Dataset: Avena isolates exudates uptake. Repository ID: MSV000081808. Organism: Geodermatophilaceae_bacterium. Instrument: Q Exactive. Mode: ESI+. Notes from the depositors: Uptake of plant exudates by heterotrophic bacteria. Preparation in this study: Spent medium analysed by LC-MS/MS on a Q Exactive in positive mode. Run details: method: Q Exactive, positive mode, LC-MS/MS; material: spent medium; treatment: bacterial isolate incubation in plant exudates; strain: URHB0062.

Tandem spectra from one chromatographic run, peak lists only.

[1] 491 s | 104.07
{"mz": [58.066,60.082,104.071], "I": [100,36,24]}

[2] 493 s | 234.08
{"mz": [112.074,144.994,234.078], "I": [16,73,100]}

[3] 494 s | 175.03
{"mz": [59.050,88.022,98.985,123.988,128.101,129.022,129.105,157.017,175.027], "I": [2,2,28,2,4,17,86,57,100]}

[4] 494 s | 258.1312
{"mz": [58.066,155.068,171.063,241.166,258.132], "I": [4,26,69,4,100]}

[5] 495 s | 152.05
{"mz": [58.066,59.074,107.050,113.084,134.060,136.061,152.048], "I": [13,20,3,1,6,2,100]}

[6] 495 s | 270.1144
{"mz": [60.045,86.042,90.056,103.056,104.052,104.993,116.052,212.096,252.103,270.115], "I": [100,29,22,6,74,4,4,13,14,80]}

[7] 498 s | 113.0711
{"mz": [68.051,69.034,69.071,70.066,79.055,86.061,87.045,95.061,96.081,113.072], "I": [3,5,1,1,2,8,1,12,2,100]}

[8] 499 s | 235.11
{"mz": [57.071,60.082,66.065,112.074,144.994,145.996,173.062,179.107,235.108], "I": [1,1,1,7,25,1,1,2,100]}

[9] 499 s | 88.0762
{"mz": [70.066,72.045,72.082,72.999,88.077], "I": [28,4,11,1,100]}

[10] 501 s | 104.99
{"mz": [53.040,55.055,58.066,60.082,61.970,65.027,70.066,72.097,73.066,88.077], "I": [4,8,100,71,4,3,17,4,16,17]}

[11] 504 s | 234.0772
{"mz": [88.022,112.074,123.831,144.994,193.133,234.077], "I": [2,24,2,91,3,100]}

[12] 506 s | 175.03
{"mz": [69.034,98.985,104.108,128.102,129.022,129.105,156.066,157.017,158.021,175.028], "I": [2,27,3,2,26,50,3,69,3,100]}

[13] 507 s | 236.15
{"mz": [112.074,154.978,172.989,179.107,229.238,236.150], "I": [2,2,2,2,2,100]}

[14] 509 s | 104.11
{"mz": [58.066,60.082,62.930,88.077,99.079,104.108], "I": [11,16,1,1,1,100]}

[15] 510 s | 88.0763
{"mz": [70.066,71.070,72.045,72.082,88.077], "I": [28,1,4,17,100]}

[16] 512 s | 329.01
{"mz": [80.949,98.985,104.993,174.993,176.990,187.000,247.005,251.000,252.998,296.996], "I": [3,100,19,27,14,3,17,3,12,3]}

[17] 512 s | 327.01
{"mz": [98.985,152.004,174.993,251.000], "I": [100,3,72,24]}

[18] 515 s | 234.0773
{"mz": [112.074,144.994,193.131,234.078], "I": [24,89,3,100]}

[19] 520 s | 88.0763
{"mz": [70.066,72.045,72.082,88.077], "I": [29,4,18,100]}

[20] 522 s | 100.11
{"mz": [55.055,56.966,58.030,59.062,71.953,83.086,84.090,100.113], "I": [41,44,6,76,29,100,3,37]}

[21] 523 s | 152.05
{"mz": [52.925,57.942,58.066,59.074,89.060,104.870,112.891,134.061,148.112,152.048], "I": [2,2,14,16,3,2,2,7,2,100]}

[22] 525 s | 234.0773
{"mz": [88.022,112.074,144.994,234.078], "I": [2,23,90,100]}

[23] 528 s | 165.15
{"mz": [88.107,119.020,120.102,124.025,137.030,142.035,143.037,148.128,160.046,165.153], "I": [59,38,10,9,11,100,14,54,18,8]}

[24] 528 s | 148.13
{"mz": [65.040,88.107,89.110,93.034,121.029,123.965,148.127], "I": [7,100,2,6,67,2,73]}

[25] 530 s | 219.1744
{"mz": [117.043,133.038,160.085,162.034,176.116,177.007,195.019,203.144,205.159,219.175], "I": [4,8,6,1,2,2,2,2,2,100]}

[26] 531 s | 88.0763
{"mz": [70.066,72.045,72.082,88.077], "I": [27,4,16,100]}

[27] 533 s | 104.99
{"mz": [53.040,58.066,60.082,70.066,88.077], "I": [10,39,100,31,47]}

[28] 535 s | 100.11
{"mz": [55.055,56.966,58.030,59.062,60.045,71.953,83.087,87.951,100.113], "I": [41,54,4,76,3,37,100,3,31]}

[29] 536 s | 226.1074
{"mz": [60.046,90.056,105.035,107.050,114.962,147.044,208.098,209.130,226.109], "I": [100,17,3,5,4,3,3,14,25]}

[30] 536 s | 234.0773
{"mz": [106.893,112.074,144.994,234.078], "I": [2,22,90,100]}
